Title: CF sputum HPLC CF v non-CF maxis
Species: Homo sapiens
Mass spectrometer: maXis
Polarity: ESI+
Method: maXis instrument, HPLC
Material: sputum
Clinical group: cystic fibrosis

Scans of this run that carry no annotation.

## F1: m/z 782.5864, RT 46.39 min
184.073 ... 100
146.983 ... 66
723.494 ... 47
599.502 ... 34
600.509 ... 24
226.951 ... 21
381.289 ... 21
387.291 ... 19
361.273 ... 17
725.502 ... 17
362.925 ... 16
378.898 ... 15
724.498 ... 13
203.174 ... 11
421.322 ... 11
294.935 ... 11
242.926 ... 10
577.531 ... 10
158.966 ... 9
185.077 ... 9
205.214 ... 9
430.908 ... 9
121.101 ... 8
388.280 ... 8
424.359 ... 8
478.323 ... 8
119.085 ... 7
125.000 ... 7

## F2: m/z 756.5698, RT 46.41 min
184.073 ... 100
146.982 ... 92
697.476 ... 44
698.484 ... 28
362.276 ... 23
573.491 ... 19
361.275 ... 15
551.502 ... 11
699.489 ... 9
226.951 ... 8
399.245 ... 8
552.511 ... 7
393.292 ... 6
574.488 ... 6
392.290 ... 6
164.154 ... 5
500.316 ... 5
753.601 ... 5
441.239 ... 5
574.572 ... 5
612.545 ... 5
147.984 ... 5
155.000 ... 5
185.081 ... 5
187.149 ... 5
362.928 ... 5
418.982 ... 5
549.522 ... 5

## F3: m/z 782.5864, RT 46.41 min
184.073 ... 100
146.983 ... 61
226.951 ... 35
599.501 ... 27
723.503 ... 26
387.289 ... 18
601.499 ... 14
780.577 ... 14
420.322 ... 14
725.511 ... 11
361.278 ... 11
577.525 ... 11
724.491 ... 11
430.916 ... 10
363.281 ... 10
566.889 ... 10
578.521 ... 9
158.961 ... 9
388.288 ... 8
527.338 ... 8
149.129 ... 8
362.930 ... 8
395.150 ... 7
425.170 ... 7
104.106 ... 7
111.119 ... 7
201.128 ... 7
310.927 ... 7

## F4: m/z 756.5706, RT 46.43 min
184.074 ... 100
146.982 ... 60
697.479 ... 21
361.271 ... 17
573.485 ... 14
551.504 ... 13
362.276 ... 10
441.237 ... 8
307.294 ... 8
362.926 ... 7
698.476 ... 7
269.229 ... 6
363.280 ... 6
393.298 ... 6
574.492 ... 6
699.487 ... 5
226.952 ... 5
478.318 ... 4
754.593 ... 4
97.915 ... 4
120.094 ... 4
185.077 ... 4
452.217 ... 4
265.959 ... 4
500.319 ... 4
262.839 ... 4
317.209 ... 4
95.100 ... 3

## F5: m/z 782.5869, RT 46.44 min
184.073 ... 100
146.980 ... 52
226.950 ... 39
599.499 ... 34
361.274 ... 25
723.497 ... 22
724.502 ... 21
577.522 ... 15
600.498 ... 13
362.930 ... 13
158.965 ... 12
362.282 ... 12
88.984 ... 9
725.505 ... 9
756.549 ... 9
389.306 ... 8
184.218 ... 8
307.294 ... 8
697.510 ... 8
385.203 ... 8
159.965 ... 7
227.951 ... 7
186.082 ... 7
394.301 ... 7
514.880 ... 7
493.339 ... 7
696.509 ... 7
120.094 ... 6

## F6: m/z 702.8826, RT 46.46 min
226.952 ... 100
184.073 ... 55
362.924 ... 33
294.939 ... 15
430.920 ... 10
227.955 ... 8
158.964 ... 7
264.265 ... 5
176.851 ... 4
265.272 ... 4
139.883 ... 3
381.276 ... 3
393.252 ... 3
535.459 ... 3
90.983 ... 3

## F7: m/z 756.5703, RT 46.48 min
184.072 ... 100
146.982 ... 55
361.270 ... 27
573.485 ... 21
698.472 ... 17
697.479 ... 17
574.488 ... 12
226.950 ... 11
551.501 ... 11
362.275 ... 9
393.296 ... 8
552.510 ... 8
362.922 ... 7
185.074 ... 7
699.490 ... 6
399.251 ... 5
612.545 ... 5
392.296 ... 5
269.245 ... 5
504.342 ... 5
119.084 ... 4
147.989 ... 4
240.237 ... 4
575.504 ... 4
115.077 ... 4
130.062 ... 4
137.134 ... 4
390.269 ... 4

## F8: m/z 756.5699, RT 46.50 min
184.074 ... 100
146.981 ... 74
697.475 ... 45
361.273 ... 31
573.482 ... 20
698.479 ... 12
362.274 ... 11
551.495 ... 11
574.483 ... 11
392.290 ... 10
393.296 ... 10
226.952 ... 9
203.181 ... 9
125.005 ... 7
164.993 ... 7
699.490 ... 6
441.236 ... 5
204.188 ... 5
97.067 ... 5
184.008 ... 5
185.086 ... 5
228.177 ... 5
198.957 ... 5
270.221 ... 5
363.280 ... 5
553.521 ... 5
135.116 ... 5
147.116 ... 5

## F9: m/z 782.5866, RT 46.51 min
184.073 ... 100
146.982 ... 42
599.495 ... 40
723.504 ... 28
226.950 ... 25
361.267 ... 21
600.498 ... 17
185.075 ... 15
724.483 ... 14
430.903 ... 14
388.292 ... 13
577.518 ... 13
362.275 ... 12
362.928 ... 11
175.034 ... 11
242.918 ... 10
393.308 ... 10
467.263 ... 10
297.254 ... 9
452.225 ... 9
387.284 ... 9
363.294 ... 8
430.958 ... 8
724.614 ... 8
597.552 ... 8
127.944 ... 8
500.306 ... 8
135.081 ... 7

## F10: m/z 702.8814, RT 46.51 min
226.951 ... 100
184.074 ... 30
362.926 ... 26
294.941 ... 11
430.915 ... 8
158.963 ... 7
227.953 ... 6
363.921 ... 4
185.079 ... 4

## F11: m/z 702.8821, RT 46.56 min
226.952 ... 100
184.074 ... 36
362.929 ... 26
158.965 ... 17
294.938 ... 12
185.075 ... 9
430.912 ... 9
227.963 ... 5
363.927 ... 4
498.905 ... 4
228.962 ... 3
349.383 ... 3
167.871 ... 3

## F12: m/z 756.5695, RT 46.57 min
184.073 ... 100
146.982 ... 54
361.275 ... 23
697.477 ... 18
573.480 ... 17
698.471 ... 14
226.952 ... 12
105.070 ... 10
551.505 ... 10
430.909 ... 9
171.118 ... 8
307.295 ... 7
164.991 ... 5
203.181 ... 5
392.295 ... 5
363.279 ... 5
619.529 ... 4
441.237 ... 4
574.500 ... 4
393.301 ... 4
552.511 ... 4
146.925 ... 4
451.198 ... 4
242.919 ... 4
362.283 ... 4
147.116 ... 4
239.238 ... 4
149.863 ... 4

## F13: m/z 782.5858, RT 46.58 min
184.074 ... 100
146.982 ... 77
226.953 ... 50
723.492 ... 38
599.502 ... 35
361.271 ... 33
724.488 ... 26
577.519 ... 21
600.506 ... 20
420.320 ... 19
389.297 ... 18
387.289 ... 17
430.916 ... 15
362.292 ... 14
601.514 ... 14
578.515 ... 13
158.966 ... 13
185.084 ... 11
526.333 ... 10
158.818 ... 10
498.899 ... 10
451.197 ... 9
129.989 ... 9
133.097 ... 9
162.954 ... 9
215.190 ... 9
346.994 ... 9
576.485 ... 9

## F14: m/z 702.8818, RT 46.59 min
226.952 ... 100
184.073 ... 45
362.929 ... 36
430.913 ... 17
158.966 ... 12
294.941 ... 8
363.934 ... 5
185.076 ... 5
124.998 ... 4
153.059 ... 4
498.898 ... 4
327.237 ... 3
227.160 ... 3
411.363 ... 3

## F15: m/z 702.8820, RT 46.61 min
226.952 ... 100
184.073 ... 44
362.927 ... 28
158.963 ... 15
294.939 ... 13
264.270 ... 4

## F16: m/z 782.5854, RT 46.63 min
146.982 ... 100
184.074 ... 81
226.953 ... 36
723.495 ... 30
599.497 ... 29
361.278 ... 23
430.909 ... 21
362.928 ... 19
158.971 ... 16
724.487 ... 15
577.520 ... 14
600.506 ... 14
387.292 ... 13
185.077 ... 13
526.330 ... 12
242.925 ... 11
378.899 ... 10
725.518 ... 9
362.284 ... 9
477.206 ... 9
174.942 ... 8
183.122 ... 8
438.848 ... 8
453.059 ... 8
601.506 ... 8
162.954 ... 8
392.287 ... 8
109.100 ... 7

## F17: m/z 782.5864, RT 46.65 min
184.073 ... 100
146.982 ... 80
599.500 ... 63
226.952 ... 56
723.498 ... 37
600.510 ... 25
724.485 ... 19
362.928 ... 17
361.274 ... 16
430.906 ... 16
388.294 ... 15
389.295 ... 15
578.504 ... 15
378.900 ... 15
725.489 ... 15
420.329 ... 14
498.893 ... 12
648.564 ... 12
478.323 ... 12
294.937 ... 10
278.286 ... 10
577.516 ... 10
364.296 ... 9
406.965 ... 9
346.176 ... 9
413.271 ... 9
420.384 ... 9
514.281 ... 9

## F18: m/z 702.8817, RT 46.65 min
226.951 ... 100
184.074 ... 41
362.927 ... 27
294.938 ... 14
158.964 ... 12
227.951 ... 12
264.268 ... 6
430.918 ... 6
185.076 ... 5
363.935 ... 3

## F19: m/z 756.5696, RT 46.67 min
184.073 ... 100
146.981 ... 73
697.478 ... 27
573.488 ... 24
226.951 ... 23
698.478 ... 19
362.278 ... 18
574.492 ... 18
361.276 ... 17
393.300 ... 10
392.294 ... 10
552.504 ... 9
553.508 ... 8
551.499 ... 8
204.181 ... 7
441.233 ... 7
119.083 ... 7
362.932 ... 7
352.897 ... 7
270.233 ... 6
158.107 ... 5
311.295 ... 5
131.089 ... 4
174.939 ... 4
394.291 ... 4
115.075 ... 4
121.105 ... 4
122.106 ... 4

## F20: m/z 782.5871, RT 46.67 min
184.073 ... 100
723.498 ... 37
146.982 ... 29
599.499 ... 25
361.272 ... 23
226.952 ... 20
242.925 ... 18
600.494 ... 13
724.500 ... 12
501.332 ... 9
185.074 ... 8
393.294 ... 8
379.923 ... 7
419.296 ... 7
527.343 ... 7
577.513 ... 7
117.074 ... 7
420.343 ... 7
122.100 ... 6
335.320 ... 6
362.927 ... 6
600.560 ... 6
162.137 ... 6
445.944 ... 6
779.466 ... 6
164.001 ... 6
228.955 ... 6
270.239 ... 6

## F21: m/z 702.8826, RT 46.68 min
226.951 ... 100
184.073 ... 36
362.925 ... 29
294.939 ... 14
158.963 ... 10
430.915 ... 7
227.956 ... 6
185.077 ... 5
125.004 ... 3

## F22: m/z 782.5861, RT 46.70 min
184.073 ... 100
146.983 ... 68
599.496 ... 27
226.955 ... 26
600.507 ... 25
724.503 ... 25
723.498 ... 23
420.322 ... 18
362.929 ... 16
393.293 ... 16
158.966 ... 16
147.987 ... 14
242.928 ... 14
430.914 ... 13
361.277 ... 11
388.298 ... 11
725.491 ... 10
387.289 ... 9
123.095 ... 8
337.100 ... 8
469.442 ... 8
163.149 ... 8
515.890 ... 8
643.479 ... 8
129.987 ... 7
206.044 ... 7
363.932 ... 7
478.327 ... 7

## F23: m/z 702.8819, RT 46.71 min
226.952 ... 100
184.074 ... 39
362.926 ... 34
294.939 ... 19
158.965 ... 13
264.266 ... 12
227.954 ... 11
430.912 ... 11
337.275 ... 4
295.948 ... 4
185.077 ... 3

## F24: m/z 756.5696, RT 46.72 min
184.074 ... 100
146.982 ... 87
697.483 ... 35
573.489 ... 29
361.277 ... 26
226.951 ... 25
551.507 ... 16
698.477 ... 16
158.964 ... 14
392.291 ... 13
362.275 ... 12
362.930 ... 12
363.280 ... 11
574.485 ... 10
204.183 ... 8
500.306 ... 8
611.548 ... 7
612.581 ... 7
183.878 ... 6
699.497 ... 6
147.978 ... 6
393.293 ... 5
106.075 ... 5
498.903 ... 5
566.901 ... 5
95.086 ... 5
129.991 ... 5
185.074 ... 5

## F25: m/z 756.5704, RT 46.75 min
184.074 ... 100
146.982 ... 53
697.476 ... 27
573.483 ... 18
362.275 ... 18
361.274 ... 17
698.486 ... 16
551.500 ... 13
226.948 ... 10
203.177 ... 9
133.104 ... 7
574.491 ... 7
392.295 ... 6
294.932 ... 6
393.294 ... 6
420.866 ... 6
441.237 ... 5
292.250 ... 5
699.479 ... 5
552.507 ... 5
534.861 ... 5
577.497 ... 5
135.117 ... 4
442.257 ... 4
105.066 ... 4
129.055 ... 4
575.499 ... 4
107.087 ... 4

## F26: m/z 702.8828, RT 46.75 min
226.952 ... 100
184.074 ... 39
362.924 ... 31
264.268 ... 12
158.964 ... 9
294.939 ... 9
430.914 ... 7
124.999 ... 6
185.076 ... 5
522.519 ... 4
363.931 ... 3
235.045 ... 3
256.267 ... 3

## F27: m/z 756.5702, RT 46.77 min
184.073 ... 100
146.981 ... 47
697.477 ... 23
361.275 ... 20
551.504 ... 16
698.484 ... 13
573.479 ... 12
226.950 ... 10
574.490 ... 9
430.906 ... 8
185.077 ... 8
204.184 ... 7
392.285 ... 7
147.986 ... 7
362.274 ... 6
501.311 ... 6
575.505 ... 6
265.959 ... 5
265.255 ... 5
107.086 ... 5
552.509 ... 5
441.242 ... 5
393.287 ... 4
171.117 ... 4
296.329 ... 4
95.085 ... 4
158.964 ... 4
190.131 ... 4

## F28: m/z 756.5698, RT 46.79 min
184.074 ... 100
146.982 ... 75
697.481 ... 36
361.274 ... 34
573.485 ... 30
226.952 ... 26
698.472 ... 18
362.275 ... 16
574.490 ... 14
552.506 ... 13
575.489 ... 10
430.914 ... 9
133.097 ... 9
441.250 ... 9
352.892 ... 8
551.498 ... 8
699.470 ... 8
390.310 ... 7
155.010 ... 7
500.308 ... 7
294.931 ... 6
307.302 ... 6
159.111 ... 6
279.269 ... 6
363.286 ... 6
117.074 ... 6
69.069 ... 5
249.184 ... 5

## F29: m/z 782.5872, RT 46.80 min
184.074 ... 100
146.982 ... 74
723.493 ... 47
599.505 ... 35
226.952 ... 33
361.273 ... 24
378.903 ... 22
577.522 ... 16
393.310 ... 15
362.285 ... 15
387.296 ... 15
723.590 ... 15
600.511 ... 13
724.513 ... 13
394.293 ... 13
430.911 ... 13
264.926 ... 12
388.288 ... 12
643.494 ... 11
143.090 ... 11
413.277 ... 10
581.323 ... 10
639.546 ... 10
204.190 ... 10
242.932 ... 9
421.344 ... 9
376.956 ... 9
467.285 ... 9

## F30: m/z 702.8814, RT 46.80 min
226.952 ... 100
362.925 ... 42
184.073 ... 39
158.966 ... 13
294.942 ... 12
227.955 ... 10
430.917 ... 9
264.270 ... 6
265.280 ... 6
520.507 ... 5
159.970 ... 5
339.286 ... 5
521.511 ... 4
177.094 ... 4
364.931 ... 4
184.170 ... 3
567.854 ... 3
125.003 ... 3
171.999 ... 3
185.071 ... 3
337.092 ... 3

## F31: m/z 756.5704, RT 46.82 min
184.074 ... 100
146.982 ... 70
697.472 ... 46
573.486 ... 40
361.275 ... 35
698.481 ... 31
362.277 ... 26
226.952 ... 25
147.986 ... 17
441.248 ... 16
574.477 ... 13
393.299 ... 13
206.055 ... 10
430.913 ... 10
575.497 ... 9
145.107 ... 9
335.182 ... 9
352.897 ... 9
269.226 ... 8
552.511 ... 8
294.952 ... 8
380.217 ... 8
103.056 ... 8
294.330 ... 8
363.276 ... 8
447.906 ... 8
158.964 ... 7
619.538 ... 7

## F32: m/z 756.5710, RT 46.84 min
184.073 ... 100
146.982 ... 55
226.951 ... 27
361.274 ... 24
697.478 ... 22
573.487 ... 17
392.290 ... 16
362.283 ... 11
551.492 ... 9
119.084 ... 8
269.227 ... 7
389.308 ... 6
185.075 ... 5
430.910 ... 5
612.556 ... 5
239.247 ... 5
698.480 ... 5
90.860 ... 5
511.251 ... 5
111.080 ... 4
174.141 ... 4
362.929 ... 4
228.949 ... 4
271.240 ... 4
574.490 ... 4
121.105 ... 4
158.961 ... 4
175.108 ... 4

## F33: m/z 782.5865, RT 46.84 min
184.074 ... 100
146.982 ... 36
599.497 ... 26
361.270 ... 22
723.497 ... 19
226.950 ... 18
724.499 ... 18
158.967 ... 14
362.922 ... 14
577.513 ... 12
242.926 ... 11
191.182 ... 9
387.293 ... 9
430.915 ... 8
362.268 ... 8
393.291 ... 8
601.525 ... 8
143.085 ... 7
163.111 ... 7
697.495 ... 7
600.508 ... 7
119.089 ... 6
147.111 ... 6
269.229 ... 6
441.259 ... 6
644.477 ... 6
106.073 ... 6
277.298 ... 6

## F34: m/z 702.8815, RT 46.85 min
226.951 ... 100
184.074 ... 48
362.927 ... 33
158.964 ... 23
294.937 ... 16
265.264 ... 10
264.268 ... 8
430.915 ... 8
282.270 ... 7
185.079 ... 6
90.977 ... 5
503.485 ... 4
502.503 ... 4
337.272 ... 4
125.000 ... 4
218.921 ... 4
178.112 ... 3
556.849 ... 3
570.851 ... 3
129.987 ... 3
204.878 ... 3
265.968 ... 3
266.286 ... 3
502.549 ... 3
186.074 ... 3
619.291 ... 3

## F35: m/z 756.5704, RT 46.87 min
184.073 ... 100
146.982 ... 53
573.485 ... 24
361.271 ... 23
697.481 ... 20
362.274 ... 13
698.488 ... 12
393.296 ... 9
551.504 ... 9
242.926 ... 7
265.967 ... 7
352.900 ... 7
363.274 ... 7
226.952 ... 6
574.486 ... 6
137.092 ... 6
392.296 ... 6
441.241 ... 6
111.117 ... 5
618.530 ... 5
175.145 ... 5
362.932 ... 5
365.129 ... 5
443.249 ... 5
390.320 ... 4
155.013 ... 4
232.904 ... 4
264.269 ... 4

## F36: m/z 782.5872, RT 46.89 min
184.073 ... 100
226.950 ... 51
146.982 ... 47
599.499 ... 36
361.273 ... 22
393.302 ... 21
158.964 ... 21
723.499 ... 21
724.486 ... 21
185.077 ... 13
378.897 ... 12
387.286 ... 11
600.505 ... 11
242.930 ... 11
362.929 ... 11
577.525 ... 11
310.915 ... 10
388.296 ... 9
600.590 ... 9
186.139 ... 9
363.280 ... 9
647.533 ... 9
696.290 ... 9
725.510 ... 9
197.008 ... 8
211.100 ... 8
226.023 ... 8
230.994 ... 8

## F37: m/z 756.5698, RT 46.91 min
184.074 ... 100
146.982 ... 74
573.487 ... 48
361.274 ... 32
697.484 ... 27
698.487 ... 27
551.500 ... 14
362.276 ... 14
226.951 ... 10
430.904 ... 10
164.993 ... 9
478.328 ... 7
307.303 ... 7
389.324 ... 7
107.089 ... 6
177.124 ... 6
273.242 ... 6
574.487 ... 6
362.934 ... 6
125.000 ... 6
441.239 ... 6
186.137 ... 6
294.936 ... 6
555.341 ... 6
195.001 ... 5
210.982 ... 5
412.921 ... 5
529.917 ... 5

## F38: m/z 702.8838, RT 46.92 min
226.952 ... 100
184.073 ... 38
362.926 ... 22
158.964 ... 8
264.269 ... 8
430.917 ... 8
185.075 ... 7
294.939 ... 6
227.953 ... 5
265.270 ... 3
363.933 ... 3

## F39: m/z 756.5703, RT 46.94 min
184.074 ... 100
146.982 ... 52
361.275 ... 28
226.953 ... 20
573.490 ... 19
698.483 ... 19
697.481 ... 19
574.483 ... 18
362.276 ... 15
307.296 ... 9
265.969 ... 8
551.510 ... 8
575.509 ... 7
363.282 ... 7
392.288 ... 6
500.304 ... 6
389.312 ... 6
699.481 ... 6
104.108 ... 6
157.106 ... 6
552.500 ... 6
164.926 ... 6
331.290 ... 6
478.336 ... 6
698.583 ... 6
203.143 ... 5
242.926 ... 5
362.921 ... 5

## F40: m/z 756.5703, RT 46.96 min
184.073 ... 100
146.983 ... 39
361.271 ... 32
697.478 ... 22
573.492 ... 17
551.499 ... 15
698.482 ... 15
362.278 ... 13
164.993 ... 12
392.288 ... 11
575.493 ... 10
226.951 ... 10
294.938 ... 9
265.965 ... 8
203.179 ... 8
185.078 ... 8
393.300 ... 7
574.496 ... 6
420.885 ... 6
130.050 ... 6
134.104 ... 6
158.964 ... 6
470.174 ... 6
754.710 ... 6
140.939 ... 5
119.087 ... 5
147.114 ... 5
552.497 ... 5

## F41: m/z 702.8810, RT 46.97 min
226.952 ... 100
184.074 ... 39
362.928 ... 26
158.964 ... 19
264.267 ... 13
294.939 ... 13
227.956 ... 7
520.507 ... 7
498.884 ... 7
185.074 ... 6
363.929 ... 5
430.912 ... 5

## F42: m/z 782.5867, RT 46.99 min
184.073 ... 100
146.982 ... 67
723.491 ... 39
226.951 ... 31
387.283 ... 27
599.504 ... 22
361.271 ... 16
362.278 ... 14
577.514 ... 14
600.497 ... 13
242.925 ... 13
724.506 ... 10
179.982 ... 9
185.075 ... 9
223.062 ... 9
119.083 ... 8
127.151 ... 8
768.195 ... 8
568.905 ... 8
203.180 ... 8
328.216 ... 8
335.328 ... 8
129.055 ... 7
167.142 ... 7
174.937 ... 7
357.080 ... 7
526.327 ... 7
722.985 ... 7

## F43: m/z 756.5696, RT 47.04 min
184.074 ... 100
146.981 ... 63
697.479 ... 22
573.483 ... 20
226.953 ... 20
574.485 ... 14
362.276 ... 13
363.277 ... 11
121.100 ... 11
361.276 ... 11
158.968 ... 10
698.484 ... 10
551.497 ... 9
164.992 ... 8
392.293 ... 8
185.078 ... 8
270.233 ... 8
478.316 ... 8
362.925 ... 7
575.487 ... 7
287.241 ... 6
269.222 ... 6
147.029 ... 6
265.955 ... 6
393.294 ... 6
124.877 ... 6
187.051 ... 6
259.245 ... 6

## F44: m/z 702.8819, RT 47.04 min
226.952 ... 100
184.074 ... 41
362.926 ... 30
264.266 ... 18
430.914 ... 14
158.965 ... 13
294.938 ... 11
226.861 ... 6
265.268 ... 5
520.503 ... 5
504.501 ... 5
227.959 ... 5
104.106 ... 4
502.496 ... 4
266.271 ... 3
484.412 ... 3
503.490 ... 3
522.515 ... 3

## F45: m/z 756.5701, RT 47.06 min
184.073 ... 100
146.982 ... 67
361.276 ... 41
573.484 ... 28
697.477 ... 25
226.952 ... 22
574.492 ... 15
362.278 ... 14
393.300 ... 13
698.475 ... 13
551.502 ... 12
392.294 ... 11
500.306 ... 10
551.550 ... 9
185.080 ... 8
269.231 ... 8
307.296 ... 8
164.998 ... 7
552.512 ... 7
107.089 ... 7
754.651 ... 7
420.946 ... 6
617.508 ... 6
362.919 ... 6
171.100 ... 6
215.181 ... 6
364.314 ... 6
551.607 ... 6

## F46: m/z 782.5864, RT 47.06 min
184.074 ... 100
146.980 ... 43
226.951 ... 42
361.274 ... 29
430.913 ... 25
599.497 ... 24
724.490 ... 23
723.490 ... 21
577.518 ... 15
362.928 ... 14
242.926 ... 10
388.291 ... 10
393.299 ... 10
498.901 ... 10
725.505 ... 10
135.114 ... 8
267.111 ... 8
139.113 ... 8
600.504 ... 8
109.102 ... 7
124.997 ... 7
362.022 ... 7
499.908 ... 7
131.084 ... 7
270.978 ... 7
756.577 ... 7
121.098 ... 6
297.110 ... 6

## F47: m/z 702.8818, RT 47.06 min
226.952 ... 100
362.927 ... 30
184.073 ... 30
158.964 ... 15
294.942 ... 13
264.267 ... 9
430.910 ... 8
227.952 ... 5
185.074 ... 5
520.509 ... 4
413.252 ... 4
521.518 ... 3

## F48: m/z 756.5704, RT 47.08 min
184.074 ... 100
146.982 ... 88
361.275 ... 46
573.491 ... 42
697.481 ... 34
362.278 ... 33
226.950 ... 30
698.484 ... 15
551.506 ... 14
239.236 ... 12
185.074 ... 9
362.925 ... 9
500.316 ... 9
393.285 ... 9
430.910 ... 8
574.487 ... 7
269.232 ... 7
612.544 ... 7
617.492 ... 7
463.200 ... 6
106.073 ... 6
124.125 ... 6
618.510 ... 6
88.922 ... 6
448.370 ... 6
107.084 ... 5
122.113 ... 5
177.161 ... 5

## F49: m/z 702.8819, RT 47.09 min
226.951 ... 100
184.073 ... 35
362.926 ... 28
264.270 ... 12
158.965 ... 12
294.940 ... 11
430.918 ... 9
185.079 ... 8
227.952 ... 8
282.275 ... 4
432.908 ... 4
265.284 ... 4
502.497 ... 3
363.003 ... 3

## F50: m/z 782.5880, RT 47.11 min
184.074 ... 100
146.982 ... 58
599.497 ... 29
723.489 ... 26
361.277 ... 22
600.501 ... 19
226.951 ... 12
362.275 ... 12
388.298 ... 8
387.288 ... 8
577.515 ... 7
199.151 ... 7
358.073 ... 7
393.293 ... 7
724.484 ... 7
725.512 ... 7
362.928 ... 7
430.923 ... 6
106.951 ... 6
146.921 ... 6
641.599 ... 6
109.098 ... 5
119.083 ... 5
147.126 ... 5
188.032 ... 5
191.188 ... 5
639.558 ... 5
158.963 ... 5

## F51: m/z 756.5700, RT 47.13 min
184.074 ... 100
146.982 ... 48
697.477 ... 41
430.913 ... 16
362.281 ... 14
573.482 ... 13
226.949 ... 13
392.290 ... 13
361.275 ... 12
393.292 ... 12
362.927 ... 11
551.507 ... 10
185.078 ... 8
699.486 ... 7
446.881 ... 6
159.116 ... 6
574.465 ... 5
686.613 ... 5
137.132 ... 5
131.089 ... 5
146.102 ... 5
161.134 ... 5
244.213 ... 5
301.213 ... 5
441.221 ... 5
673.893 ... 5
698.486 ... 5
242.918 ... 5
